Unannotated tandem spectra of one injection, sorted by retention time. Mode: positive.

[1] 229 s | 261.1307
| mass/charge | abundance |
| ----- | ----- |
| 62.933 | 45 |
| 135.168 | 55 |
| 139.043 | 95 |
| 149.070 | 146 |
| 161.159 | 61 |
| 169.047 | 40 |
| 177.133 | 44 |
| 179.146 | 62 |
| 185.083 | 86 |
| 187.139 | 80 |
| 189.123 | 63 |
| 198.174 | 49 |
| 201.062 | 108 |
| 203.261 | 178 |
| 205.148 | 182 |
| 215.122 | 417 |
| 217.207 | 79 |
| 219.209 | 193 |
| 229.119 | 44 |
| 233.231 | 206 |
| 243.113 | 999 |
| 244.069 | 90 |

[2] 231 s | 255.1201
| mass/charge | abundance |
| ----- | ----- |
| 123.064 | 560 |
| 137.046 | 352 |
| 138.124 | 99 |
| 139.079 | 35 |
| 140.150 | 24 |
| 151.163 | 20 |
| 173.035 | 136 |
| 179.178 | 25 |
| 181.091 | 999 |
| 183.136 | 42 |
| 187.030 | 300 |
| 195.178 | 212 |
| 196.188 | 23 |
| 197.106 | 108 |
| 199.106 | 22 |
| 209.208 | 75 |
| 211.234 | 25 |
| 219.220 | 84 |
| 223.050 | 80 |
| 227.256 | 30 |
| 237.251 | 577 |
| 238.237 | 40 |

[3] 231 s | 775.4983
| mass/charge | abundance |
| ----- | ----- |
| 398.242 | 598 |
| 399.245 | 999 |
| 400.248 | 572 |

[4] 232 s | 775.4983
| mass/charge | abundance |
| ----- | ----- |
| 398.364 | 624 |
| 399.278 | 999 |
| 400.222 | 575 |

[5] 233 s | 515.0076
| mass/charge | abundance |
| ----- | ----- |
| 104.992 | 316 |
| 186.996 | 999 |
| 268.999 | 458 |

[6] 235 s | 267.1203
| mass/charge | abundance |
| ----- | ----- |
| 123.106 | 206 |
| 136.091 | 77 |
| 151.085 | 84 |
| 153.097 | 207 |
| 165.159 | 60 |
| 167.079 | 105 |
| 169.138 | 132 |
| 179.109 | 432 |
| 181.199 | 62 |
| 184.989 | 222 |
| 193.102 | 631 |
| 197.079 | 805 |
| 207.175 | 178 |
| 209.159 | 602 |
| 220.174 | 57 |
| 221.230 | 121 |
| 225.255 | 84 |
| 231.262 | 278 |
| 235.195 | 109 |
| 239.117 | 65 |
| 249.101 | 999 |
| 250.115 | 70 |

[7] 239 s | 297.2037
| mass/charge | abundance |
| ----- | ----- |
| 123.098 | 23 |
| 165.171 | 39 |
| 179.144 | 48 |
| 181.175 | 39 |
| 183.070 | 28 |
| 195.112 | 176 |
| 196.116 | 89 |
| 209.101 | 25 |
| 221.248 | 23 |
| 223.213 | 23 |
| 227.105 | 999 |
| 233.286 | 22 |
| 237.267 | 28 |
| 239.226 | 27 |
| 253.118 | 20 |
| 265.234 | 45 |
| 279.221 | 225 |

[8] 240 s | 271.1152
| mass/charge | abundance |
| ----- | ----- |
| 113.034 | 89 |
| 123.153 | 128 |
| 125.083 | 55 |
| 137.127 | 310 |
| 139.069 | 331 |
| 154.115 | 41 |
| 155.147 | 58 |
| 156.174 | 62 |
| 171.212 | 146 |
| 181.115 | 100 |
| 183.146 | 245 |
| 197.098 | 999 |
| 198.128 | 41 |
| 211.132 | 151 |
| 213.129 | 47 |
| 225.119 | 105 |
| 227.153 | 41 |
| 235.278 | 106 |
| 239.102 | 114 |
| 243.289 | 40 |
| 253.168 | 698 |
| 254.271 | 258 |

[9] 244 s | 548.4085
| mass/charge | abundance |
| ----- | ----- |
| 171.149 | 999 |
| 172.153 | 644 |
| 173.157 | 134 |
| 264.269 | 20 |
| 376.260 | 62 |
| 377.263 | 132 |
| 530.531 | 31 |

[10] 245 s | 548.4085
| mass/charge | abundance |
| ----- | ----- |
| 171.169 | 999 |
| 172.142 | 780 |
| 173.141 | 389 |
| 264.274 | 34 |
| 376.256 | 172 |
| 377.270 | 438 |
| 530.578 | 289 |
| 531.454 | 92 |

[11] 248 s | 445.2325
| mass/charge | abundance |
| ----- | ----- |
| 181.180 | 71 |
| 195.170 | 146 |
| 199.128 | 53 |
| 229.258 | 30 |
| 253.210 | 81 |
| 255.183 | 35 |
| 269.269 | 43 |
| 285.352 | 38 |
| 313.295 | 165 |
| 329.282 | 90 |
| 333.124 | 33 |
| 341.245 | 41 |
| 347.264 | 96 |
| 371.356 | 118 |
| 385.349 | 43 |
| 398.199 | 30 |
| 415.411 | 96 |
| 416.409 | 39 |
| 418.021 | 30 |
| 427.306 | 190 |
| 429.141 | 999 |
| 436.845 | 132 |

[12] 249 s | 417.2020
| mass/charge | abundance |
| ----- | ----- |
| 134.956 | 89 |
| 165.208 | 80 |
| 197.240 | 58 |
| 225.105 | 85 |
| 254.974 | 136 |
| 257.109 | 74 |
| 273.185 | 82 |
| 309.182 | 63 |
| 311.078 | 62 |
| 319.374 | 114 |
| 329.228 | 216 |
| 343.162 | 217 |
| 357.045 | 91 |
| 361.858 | 111 |
| 363.274 | 156 |
| 367.241 | 65 |
| 370.378 | 124 |
| 373.172 | 226 |
| 381.245 | 192 |
| 385.305 | 247 |
| 399.349 | 999 |
| 400.228 | 268 |

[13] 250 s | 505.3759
| mass/charge | abundance |
| ----- | ----- |
| 130.149 | 539 |
| 376.285 | 999 |
| 377.128 | 26 |
| 447.431 | 110 |
| 461.373 | 21 |
| 487.312 | 54 |
| 488.303 | 29 |
| 494.031 | 23 |

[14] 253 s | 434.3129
| mass/charge | abundance |
| ----- | ----- |
| 99.076 | 88 |
| 113.070 | 71 |
| 298.944 | 67 |
| 302.136 | 85 |
| 315.331 | 54 |
| 318.879 | 47 |
| 323.029 | 156 |
| 336.080 | 79 |
| 349.887 | 40 |
| 373.151 | 44 |
| 376.303 | 999 |
| 377.096 | 61 |
| 381.339 | 47 |
| 383.332 | 59 |
| 388.076 | 53 |
| 390.083 | 47 |
| 398.207 | 76 |
| 399.216 | 146 |
| 416.050 | 249 |
| 417.307 | 219 |
| 417.995 | 57 |
| 426.291 | 144 |

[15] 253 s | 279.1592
| mass/charge | abundance |
| ----- | ----- |
| 95.086 | 35 |
| 95.126 | 27 |
| 109.102 | 35 |
| 121.103 | 38 |
| 123.117 | 38 |
| 137.096 | 77 |
| 139.837 | 26 |
| 149.023 | 999 |
| 149.060 | 51 |
| 164.930 | 40 |
| 180.905 | 30 |
| 205.890 | 26 |
| 209.759 | 31 |
| 221.116 | 171 |
| 248.974 | 567 |
| 250.954 | 130 |
| 261.149 | 59 |
| 261.224 | 50 |
| 279.157 | 674 |

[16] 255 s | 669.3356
| mass/charge | abundance |
| ----- | ----- |
| 165.162 | 25 |
| 215.114 | 21 |
| 295.296 | 826 |
| 311.341 | 25 |
| 339.975 | 298 |
| 340.662 | 36 |
| 370.354 | 53 |
| 506.244 | 37 |
| 545.544 | 24 |
| 597.536 | 31 |
| 606.851 | 79 |
| 611.724 | 41 |
| 621.031 | 26 |
| 650.229 | 39 |
| 651.427 | 235 |
| 652.293 | 999 |
| 658.773 | 33 |

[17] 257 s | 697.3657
| mass/charge | abundance |
| ----- | ----- |
| 305.348 | 20 |
| 323.306 | 236 |
| 339.980 | 74 |
| 574.547 | 24 |
| 637.592 | 21 |
| 667.552 | 29 |
| 678.824 | 60 |
| 679.823 | 132 |
| 680.550 | 999 |
| 688.713 | 59 |

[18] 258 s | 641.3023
| mass/charge | abundance |
| ----- | ----- |
| 196.004 | 36 |
| 267.268 | 496 |
| 285.151 | 56 |
| 339.981 | 186 |
| 350.918 | 71 |
| 414.917 | 34 |
| 480.392 | 41 |
| 530.572 | 49 |
| 543.275 | 35 |
| 567.488 | 97 |
| 588.994 | 35 |
| 590.659 | 47 |
| 595.138 | 45 |
| 597.471 | 46 |
| 605.194 | 33 |
| 606.586 | 34 |
| 611.568 | 137 |
| 623.430 | 534 |
| 624.313 | 999 |
| 632.213 | 100 |
| 633.221 | 298 |
| 633.912 | 44 |

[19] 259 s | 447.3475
| mass/charge | abundance |
| ----- | ----- |
| 99.103 | 272 |
| 141.132 | 704 |
| 149.078 | 62 |
| 171.199 | 180 |
| 288.278 | 111 |
| 289.121 | 999 |
| 307.213 | 176 |
| 311.180 | 88 |
| 341.299 | 61 |
| 373.112 | 44 |
| 386.044 | 75 |
| 387.186 | 117 |
| 388.129 | 49 |
| 389.252 | 46 |
| 412.163 | 51 |
| 417.301 | 233 |
| 429.371 | 421 |
| 430.245 | 610 |
| 431.205 | 295 |
| 433.335 | 100 |
| 438.456 | 768 |
| 439.295 | 529 |

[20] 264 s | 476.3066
| mass/charge | abundance |
| ----- | ----- |
| 376.380 | 999 |
| 377.285 | 336 |
| 459.302 | 569 |

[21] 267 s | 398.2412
| mass/charge | abundance |
| ----- | ----- |
| 114.154 | 92 |
| 156.147 | 53 |
| 160.088 | 233 |
| 172.112 | 104 |
| 281.322 | 86 |
| 285.210 | 159 |
| 297.204 | 85 |
| 299.287 | 56 |
| 337.313 | 229 |
| 338.319 | 497 |
| 340.299 | 509 |
| 351.338 | 53 |
| 352.265 | 81 |
| 353.227 | 134 |
| 362.373 | 71 |
| 363.177 | 204 |
| 366.243 | 202 |
| 379.457 | 149 |
| 380.301 | 999 |
| 381.241 | 447 |
| 389.204 | 97 |
| 390.011 | 126 |

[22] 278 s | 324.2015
| mass/charge | abundance |
| ----- | ----- |
| 140.138 | 192 |
| 142.133 | 67 |
| 152.165 | 129 |
| 165.171 | 100 |
| 193.137 | 122 |
| 209.213 | 93 |
| 211.172 | 204 |
| 235.206 | 91 |
| 237.231 | 105 |
| 240.213 | 83 |
| 251.212 | 76 |
| 253.289 | 163 |
| 254.232 | 94 |
| 255.196 | 999 |
| 267.243 | 186 |
| 279.201 | 144 |
| 288.226 | 186 |
| 289.170 | 359 |
| 292.280 | 131 |
| 306.281 | 798 |
| 307.276 | 304 |
| 308.304 | 89 |

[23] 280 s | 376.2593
| mass/charge | abundance |
| ----- | ----- |
| 209.170 | 99 |
| 275.159 | 37 |
| 292.330 | 74 |
| 293.195 | 999 |
| 294.226 | 74 |
| 302.234 | 631 |
| 303.266 | 47 |
| 341.345 | 60 |
| 358.301 | 623 |
| 359.235 | 344 |

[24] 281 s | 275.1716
| mass/charge | abundance |
| ----- | ----- |
| 59.033 | 999 |
| 135.080 | 21 |
| 149.056 | 33 |
| 153.181 | 66 |
| 163.145 | 23 |
| 189.148 | 34 |
| 199.098 | 22 |
| 205.074 | 27 |
| 213.143 | 34 |
| 215.164 | 96 |
| 217.132 | 86 |
| 219.077 | 456 |
| 229.211 | 75 |
| 231.277 | 20 |
| 233.172 | 21 |
| 239.200 | 52 |
| 240.183 | 79 |
| 247.256 | 73 |
| 257.210 | 401 |
| 258.229 | 402 |

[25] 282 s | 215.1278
| mass/charge | abundance |
| ----- | ----- |
| 57.038 | 20 |
| 97.094 | 999 |
| 101.104 | 105 |
| 115.130 | 49 |
| 121.157 | 136 |
| 123.099 | 418 |
| 127.090 | 20 |
| 137.177 | 61 |
| 155.180 | 123 |
| 157.193 | 89 |
| 165.209 | 20 |
| 173.120 | 28 |
| 179.203 | 43 |
| 187.201 | 70 |
| 197.154 | 344 |
| 198.180 | 41 |

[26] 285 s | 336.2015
| mass/charge | abundance |
| ----- | ----- |
| 97.090 | 49 |
| 101.098 | 51 |
| 115.117 | 263 |
| 123.102 | 390 |
| 141.135 | 95 |
| 157.033 | 49 |
| 169.203 | 99 |
| 201.127 | 65 |
| 219.168 | 47 |
| 243.176 | 133 |
| 250.847 | 49 |
| 252.235 | 156 |
| 261.062 | 139 |
| 266.101 | 54 |
| 273.275 | 45 |
| 278.124 | 79 |
| 290.292 | 52 |
| 291.232 | 77 |
| 301.168 | 255 |
| 308.331 | 90 |
| 318.222 | 999 |
| 319.217 | 639 |

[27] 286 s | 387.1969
| mass/charge | abundance |
| ----- | ----- |
| 105.070 | 999 |
| 119.049 | 21 |
| 123.042 | 36 |
| 137.057 | 25 |
| 138.065 | 21 |
| 181.084 | 84 |
| 183.063 | 149 |
| 195.099 | 136 |
| 197.079 | 27 |
| 255.121 | 219 |
| 255.157 | 24 |
| 313.162 | 96 |
| 331.131 | 96 |
| 387.200 | 586 |

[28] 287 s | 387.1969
| mass/charge | abundance |
| ----- | ----- |
| 97.073 | 32 |
| 105.072 | 999 |
| 119.027 | 73 |
| 123.107 | 44 |
| 126.988 | 156 |
| 137.030 | 84 |
| 145.114 | 44 |
| 171.168 | 47 |
| 181.137 | 134 |
| 183.081 | 193 |
| 195.122 | 268 |
| 197.149 | 72 |
| 233.128 | 73 |
| 253.150 | 68 |
| 255.132 | 500 |
| 263.059 | 149 |
| 265.196 | 90 |
| 281.104 | 428 |
| 313.149 | 329 |
| 327.322 | 102 |
| 331.158 | 394 |
| 369.317 | 109 |

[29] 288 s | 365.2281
| mass/charge | abundance |
| ----- | ----- |
| 99.136 | 66 |
| 195.174 | 75 |
| 231.190 | 101 |
| 239.143 | 63 |
| 249.295 | 56 |
| 265.266 | 102 |
| 277.224 | 66 |
| 279.215 | 58 |
| 289.224 | 67 |
| 291.254 | 69 |
| 295.331 | 108 |
| 302.253 | 103 |
| 305.318 | 221 |
| 307.154 | 271 |
| 308.232 | 75 |
| 319.260 | 117 |
| 320.355 | 419 |
| 333.343 | 57 |
| 337.318 | 57 |
| 338.358 | 132 |
| 347.343 | 999 |
| 348.261 | 380 |

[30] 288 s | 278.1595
| mass/charge | abundance |
| ----- | ----- |
| 148.036 | 137 |
| 201.047 | 387 |
| 221.118 | 399 |
| 222.121 | 999 |

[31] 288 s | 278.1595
| mass/charge | abundance |
| ----- | ----- |
| 113.036 | 61 |
| 115.055 | 60 |
| 137.153 | 73 |
| 166.033 | 59 |
| 168.094 | 49 |
| 169.093 | 111 |
| 177.179 | 75 |
| 181.186 | 121 |
| 201.131 | 94 |
| 204.072 | 99 |
| 215.214 | 536 |
| 218.139 | 78 |
| 220.160 | 79 |
| 221.223 | 150 |
| 222.270 | 322 |
| 227.230 | 49 |
| 232.262 | 45 |
| 236.294 | 81 |
| 242.216 | 47 |
| 243.194 | 280 |
| 260.235 | 999 |
| 261.155 | 491 |

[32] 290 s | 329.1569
| mass/charge | abundance |
| ----- | ----- |
| 95.097 | 32 |
| 123.113 | 176 |
| 125.064 | 25 |
| 137.017 | 286 |
| 138.087 | 46 |
| 139.110 | 35 |
| 164.992 | 42 |
| 181.062 | 147 |
| 183.069 | 271 |
| 195.131 | 192 |
| 197.088 | 342 |
| 211.162 | 20 |
| 237.110 | 54 |
| 239.033 | 58 |
| 251.110 | 57 |
| 253.016 | 108 |
| 255.107 | 999 |
| 269.220 | 92 |
| 271.141 | 21 |
| 297.206 | 30 |
| 311.183 | 177 |
| 312.166 | 27 |

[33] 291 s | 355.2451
| mass/charge | abundance |
| ----- | ----- |
| 165.107 | 71 |
| 195.117 | 505 |
| 209.142 | 33 |
| 241.170 | 999 |
| 277.196 | 151 |
| 285.156 | 761 |
| 309.210 | 54 |
| 323.204 | 28 |
| 337.141 | 44 |

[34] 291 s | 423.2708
| mass/charge | abundance |
| ----- | ----- |
| 140.145 | 25 |
| 376.260 | 25 |
| 377.263 | 413 |
| 378.266 | 999 |

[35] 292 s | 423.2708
| mass/charge | abundance |
| ----- | ----- |
| 347.285 | 72 |
| 363.293 | 34 |
| 365.261 | 83 |
| 376.414 | 59 |
| 377.312 | 646 |
| 378.285 | 999 |
| 405.290 | 155 |
| 406.229 | 31 |
| 414.748 | 23 |

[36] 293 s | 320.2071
| mass/charge | abundance |
| ----- | ----- |
| 99.109 | 62 |
| 113.065 | 327 |
| 115.113 | 35 |
| 123.067 | 135 |
| 127.019 | 133 |
| 137.112 | 34 |
| 139.132 | 125 |
| 155.170 | 48 |
| 157.203 | 36 |
| 167.082 | 79 |
| 185.211 | 377 |
| 195.118 | 43 |
| 227.051 | 149 |
| 235.236 | 117 |
| 245.158 | 220 |
| 249.268 | 32 |
| 257.214 | 33 |
| 267.118 | 103 |
| 284.219 | 52 |
| 285.166 | 565 |
| 302.184 | 427 |
| 303.182 | 999 |

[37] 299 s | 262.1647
| mass/charge | abundance |
| ----- | ----- |
| 148.076 | 107 |
| 149.060 | 345 |
| 150.064 | 128 |
| 150.092 | 109 |
| 162.088 | 94 |
| 163.075 | 111 |
| 187.110 | 106 |
| 188.106 | 249 |
| 191.880 | 83 |
| 202.122 | 327 |
| 204.102 | 474 |
| 216.147 | 445 |
| 227.144 | 78 |
| 230.118 | 999 |
| 234.148 | 133 |
| 244.143 | 362 |
| 244.167 | 158 |
| 246.133 | 209 |
| 260.148 | 122 |

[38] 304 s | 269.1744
| mass/charge | abundance |
| ----- | ----- |
| 109.101 | 218 |
| 123.081 | 91 |
| 123.117 | 185 |
| 135.081 | 111 |
| 137.096 | 125 |
| 139.076 | 105 |
| 153.091 | 162 |
| 163.148 | 207 |
| 165.091 | 188 |
| 165.164 | 412 |
| 167.069 | 143 |
| 181.086 | 185 |
| 191.143 | 100 |
| 195.101 | 120 |
| 195.138 | 161 |
| 205.159 | 200 |
| 209.154 | 508 |
| 223.169 | 126 |
| 233.154 | 249 |
| 237.147 | 95 |
| 251.165 | 367 |
| 269.173 | 999 |

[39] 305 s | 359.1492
| mass/charge | abundance |
| ----- | ----- |
| 91.054 | 648 |
| 105.033 | 45 |
| 123.042 | 46 |
| 137.057 | 25 |
| 197.079 | 29 |
| 211.094 | 24 |
| 271.115 | 25 |
| 275.177 | 29 |
| 302.187 | 999 |
| 303.190 | 498 |

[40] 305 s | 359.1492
| mass/charge | abundance |
| ----- | ----- |
| 91.073 | 246 |
| 97.014 | 87 |
| 104.992 | 58 |
| 109.071 | 27 |
| 122.994 | 57 |
| 127.001 | 277 |
| 145.057 | 163 |
| 197.044 | 43 |
| 201.092 | 44 |
| 211.165 | 45 |
| 219.103 | 65 |
| 231.154 | 63 |
| 233.181 | 27 |
| 237.145 | 24 |
| 249.056 | 296 |
| 251.060 | 999 |
| 267.074 | 453 |
| 271.103 | 87 |
| 285.195 | 58 |
| 302.162 | 947 |
| 303.196 | 708 |
| 341.127 | 417 |

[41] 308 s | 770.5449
| mass/charge | abundance |
| ----- | ----- |
| 231.137 | 207 |
| 393.471 | 299 |
| 395.299 | 315 |
| 464.533 | 364 |
| 491.960 | 268 |
| 512.949 | 316 |
| 554.417 | 378 |
| 629.836 | 342 |
| 640.257 | 230 |
| 655.350 | 203 |
| 658.457 | 284 |
| 665.729 | 199 |
| 670.510 | 320 |
| 671.656 | 202 |
| 673.345 | 464 |
| 718.026 | 763 |
| 720.331 | 291 |
| 735.779 | 355 |
| 741.812 | 302 |
| 752.696 | 999 |
| 753.638 | 580 |
| 754.579 | 236 |

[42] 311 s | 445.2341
| mass/charge | abundance |
| ----- | ----- |
| 123.042 | 156 |
| 137.058 | 221 |
| 139.073 | 140 |
| 140.081 | 65 |
| 179.105 | 63 |
| 181.084 | 678 |
| 183.063 | 276 |
| 195.100 | 978 |
| 197.079 | 83 |
| 197.115 | 89 |
| 237.110 | 54 |
| 237.146 | 208 |
| 239.126 | 420 |
| 253.141 | 999 |
| 255.121 | 166 |
| 255.157 | 68 |
| 297.167 | 190 |
| 311.183 | 290 |
| 313.162 | 517 |
| 313.198 | 134 |
| 371.205 | 779 |
| 385.255 | 160 |

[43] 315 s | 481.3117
| mass/charge | abundance |
| ----- | ----- |
| 123.043 | 248 |
| 136.990 | 97 |
| 155.053 | 66 |
| 157.092 | 398 |
| 181.228 | 98 |
| 213.186 | 53 |
| 215.210 | 173 |
| 351.239 | 53 |
| 353.307 | 90 |
| 367.281 | 51 |
| 369.120 | 518 |
| 387.190 | 606 |
| 393.318 | 90 |
| 405.297 | 999 |
| 407.259 | 62 |
| 421.185 | 132 |
| 423.335 | 541 |
| 449.411 | 57 |
| 451.435 | 62 |
| 463.334 | 459 |
| 464.310 | 759 |
| 472.990 | 93 |

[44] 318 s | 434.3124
| mass/charge | abundance |
| ----- | ----- |
| 99.067 | 45 |
| 115.143 | 35 |
| 123.158 | 51 |
| 143.177 | 22 |
| 157.166 | 23 |
| 292.323 | 21 |
| 294.236 | 26 |
| 317.309 | 21 |
| 334.776 | 35 |
| 353.359 | 35 |
| 371.302 | 44 |
| 372.872 | 25 |
| 374.307 | 27 |
| 376.338 | 999 |
| 388.327 | 144 |
| 389.316 | 167 |
| 392.298 | 35 |
| 399.379 | 120 |
| 402.448 | 58 |
| 404.411 | 74 |
| 416.247 | 268 |
| 417.296 | 197 |

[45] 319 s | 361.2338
| mass/charge | abundance |
| ----- | ----- |
| 123.009 | 105 |
| 137.095 | 114 |
| 155.067 | 115 |
| 195.136 | 100 |
| 197.151 | 154 |
| 211.018 | 94 |
| 213.208 | 151 |
| 233.207 | 92 |
| 251.225 | 129 |
| 253.128 | 157 |
| 255.122 | 249 |
| 260.225 | 115 |
| 269.146 | 251 |
| 271.294 | 110 |
| 279.258 | 107 |
| 287.283 | 173 |
| 304.301 | 91 |
| 305.233 | 95 |
| 315.241 | 91 |
| 329.220 | 182 |
| 343.256 | 999 |
| 344.213 | 175 |

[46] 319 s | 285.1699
| mass/charge | abundance |
| ----- | ----- |
| 107.085 | 120 |
| 121.101 | 139 |
| 123.080 | 192 |
| 123.117 | 143 |
| 135.081 | 114 |
| 137.060 | 261 |
| 151.075 | 306 |
| 151.148 | 311 |
| 155.070 | 165 |
| 163.075 | 182 |
| 165.091 | 196 |
| 169.086 | 142 |
| 175.148 | 152 |
| 179.071 | 146 |
| 183.066 | 268 |
| 197.081 | 375 |
| 203.143 | 117 |
| 211.170 | 154 |
| 221.154 | 267 |
| 239.164 | 999 |
| 249.147 | 259 |
| 267.159 | 473 |

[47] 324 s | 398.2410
| mass/charge | abundance |
| ----- | ----- |
| 123.073 | 69 |
| 228.258 | 80 |
| 251.119 | 73 |
| 253.991 | 64 |
| 276.279 | 66 |
| 284.233 | 66 |
| 297.250 | 208 |
| 310.189 | 85 |
| 326.309 | 123 |
| 335.376 | 103 |
| 338.329 | 156 |
| 339.290 | 65 |
| 351.344 | 486 |
| 352.175 | 241 |
| 353.144 | 87 |
| 356.337 | 74 |
| 363.277 | 213 |
| 366.342 | 85 |
| 367.270 | 69 |
| 368.265 | 65 |
| 380.244 | 999 |
| 381.307 | 906 |

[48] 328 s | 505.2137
| mass/charge | abundance |
| ----- | ----- |
| 130.127 | 82 |
| 147.034 | 49 |
| 376.294 | 999 |
| 432.513 | 32 |
| 433.230 | 169 |
| 445.182 | 79 |
| 446.192 | 30 |
| 447.271 | 27 |
| 462.237 | 153 |
| 475.256 | 766 |
| 476.211 | 465 |
| 487.457 | 46 |
| 488.249 | 207 |

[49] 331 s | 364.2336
| mass/charge | abundance |
| ----- | ----- |
| 99.121 | 109 |
| 113.132 | 150 |
| 115.110 | 69 |
| 123.099 | 130 |
| 137.122 | 53 |
| 171.223 | 78 |
| 193.211 | 49 |
| 280.311 | 48 |
| 290.209 | 83 |
| 292.314 | 160 |
| 301.264 | 63 |
| 303.308 | 50 |
| 304.289 | 45 |
| 305.272 | 73 |
| 307.254 | 53 |
| 312.985 | 47 |
| 317.307 | 49 |
| 318.301 | 59 |
| 329.298 | 116 |
| 336.287 | 51 |
| 346.288 | 999 |
| 347.293 | 277 |

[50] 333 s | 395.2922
| mass/charge | abundance |
| ----- | ----- |
| 123.041 | 24 |
| 123.117 | 28 |
| 127.143 | 23 |
| 140.142 | 25 |
| 143.117 | 45 |
| 193.084 | 31 |
| 209.078 | 23 |
| 223.092 | 27 |
| 235.133 | 22 |
| 247.135 | 21 |
| 251.124 | 22 |
| 279.156 | 29 |
| 307.156 | 28 |
| 309.201 | 55 |
| 310.202 | 67 |
| 311.207 | 102 |
| 335.219 | 23 |
| 337.199 | 34 |
| 349.237 | 23 |
| 350.205 | 33 |
| 377.253 | 86 |
| 378.266 | 999 |

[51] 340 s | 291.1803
| mass/charge | abundance |
| ----- | ----- |
| 123.081 | 27 |
| 139.073 | 115 |
| 149.060 | 64 |
| 151.073 | 41 |
| 221.151 | 999 |

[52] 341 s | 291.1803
| mass/charge | abundance |
| ----- | ----- |
| 123.151 | 53 |
| 149.073 | 57 |
| 163.155 | 39 |
| 169.086 | 61 |
| 179.133 | 197 |
| 203.161 | 43 |
| 207.262 | 31 |
| 209.170 | 75 |
| 215.201 | 48 |
| 217.177 | 31 |
| 221.164 | 999 |
| 227.182 | 47 |
| 231.226 | 80 |
| 233.122 | 124 |
| 233.992 | 32 |
| 235.086 | 841 |
| 245.222 | 59 |
| 249.217 | 36 |
| 255.225 | 62 |
| 263.227 | 46 |
| 273.131 | 574 |
| 274.195 | 104 |

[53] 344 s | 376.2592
| mass/charge | abundance |
| ----- | ----- |
| 209.123 | 164 |
| 275.268 | 62 |
| 293.219 | 999 |
| 294.302 | 55 |
| 302.199 | 384 |
| 303.139 | 30 |
| 341.284 | 36 |
| 358.266 | 657 |
| 359.245 | 243 |

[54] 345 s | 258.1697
| mass/charge | abundance |
| ----- | ----- |
| 111.080 | 680 |
| 113.060 | 855 |
| 176.102 | 193 |
| 177.128 | 62 |
| 195.138 | 225 |
| 205.122 | 113 |
| 221.150 | 31 |
| 223.133 | 968 |
| 240.198 | 28 |
| 240.231 | 29 |
| 241.144 | 999 |
| 241.199 | 34 |

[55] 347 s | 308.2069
| mass/charge | abundance |
| ----- | ----- |
| 102.091 | 53 |
| 207.113 | 999 |
| 224.140 | 604 |
| 225.123 | 37 |
| 290.190 | 63 |
| 291.171 | 34 |

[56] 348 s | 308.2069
| mass/charge | abundance |
| ----- | ----- |
| 121.114 | 21 |
| 138.177 | 31 |
| 168.198 | 22 |
| 179.196 | 30 |
| 180.196 | 23 |
| 194.151 | 21 |
| 207.093 | 999 |
| 208.023 | 25 |
| 220.226 | 22 |
| 224.205 | 440 |
| 225.169 | 119 |
| 234.097 | 35 |
| 248.190 | 41 |
| 250.243 | 47 |
| 252.219 | 70 |
| 272.228 | 32 |
| 273.274 | 42 |
| 276.212 | 41 |
| 278.260 | 22 |
| 280.287 | 44 |
| 290.194 | 520 |
| 291.208 | 408 |

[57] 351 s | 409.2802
| mass/charge | abundance |
| ----- | ----- |
| 123.024 | 54 |
| 195.086 | 43 |
| 221.203 | 42 |
| 237.114 | 42 |
| 277.236 | 45 |
| 279.212 | 45 |
| 292.231 | 110 |
| 293.236 | 177 |
| 308.243 | 37 |
| 309.223 | 102 |
| 321.325 | 34 |
| 333.297 | 99 |
| 335.233 | 59 |
| 336.219 | 47 |
| 349.251 | 153 |
| 351.217 | 88 |
| 362.307 | 36 |
| 363.351 | 43 |
| 364.231 | 42 |
| 373.268 | 36 |
| 391.293 | 384 |
| 392.258 | 999 |

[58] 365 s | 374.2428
| mass/charge | abundance |
| ----- | ----- |
| 99.072 | 77 |
| 111.144 | 77 |
| 113.135 | 69 |
| 127.110 | 58 |
| 146.110 | 77 |
| 169.174 | 77 |
| 253.225 | 58 |
| 255.266 | 113 |
| 289.280 | 65 |
| 290.174 | 233 |
| 291.160 | 222 |
| 297.140 | 83 |
| 300.318 | 73 |
| 311.181 | 245 |
| 314.112 | 75 |
| 317.369 | 78 |
| 318.191 | 252 |
| 329.295 | 111 |
| 339.263 | 257 |
| 355.302 | 108 |
| 356.253 | 569 |
| 357.188 | 999 |

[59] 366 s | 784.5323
| mass/charge | abundance |
| ----- | ----- |
| 208.022 | 62 |
| 392.747 | 129 |
| 393.435 | 430 |
| 395.220 | 62 |
| 408.360 | 73 |
| 409.436 | 999 |
| 455.203 | 60 |
| 551.189 | 63 |
| 577.590 | 81 |
| 599.663 | 239 |
| 613.234 | 74 |
| 628.625 | 69 |
| 635.197 | 66 |
| 686.662 | 118 |
| 697.586 | 96 |
| 724.465 | 68 |
| 741.472 | 70 |
| 749.578 | 168 |
| 752.556 | 162 |
| 755.132 | 146 |
| 766.805 | 207 |
| 767.602 | 305 |

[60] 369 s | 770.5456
| mass/charge | abundance |
| ----- | ----- |
| 393.236 | 289 |
| 394.469 | 823 |
| 395.382 | 532 |
| 398.342 | 310 |
| 533.244 | 109 |
| 552.413 | 98 |
| 585.435 | 102 |
| 619.270 | 196 |
| 629.765 | 109 |
| 689.501 | 160 |
| 690.640 | 94 |
| 709.543 | 101 |
| 712.585 | 100 |
| 725.247 | 534 |
| 726.418 | 171 |
| 734.744 | 97 |
| 735.609 | 206 |
| 739.373 | 144 |
| 744.100 | 161 |
| 752.474 | 324 |
| 753.502 | 999 |
| 754.776 | 107 |

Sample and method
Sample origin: Homo sapiens
MS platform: LTQ Orbitrap Velos
Time: 0 h
Extract: MPLEx chloroform phase (lipids)
Method: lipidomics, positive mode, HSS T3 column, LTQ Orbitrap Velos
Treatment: mock infection
Material: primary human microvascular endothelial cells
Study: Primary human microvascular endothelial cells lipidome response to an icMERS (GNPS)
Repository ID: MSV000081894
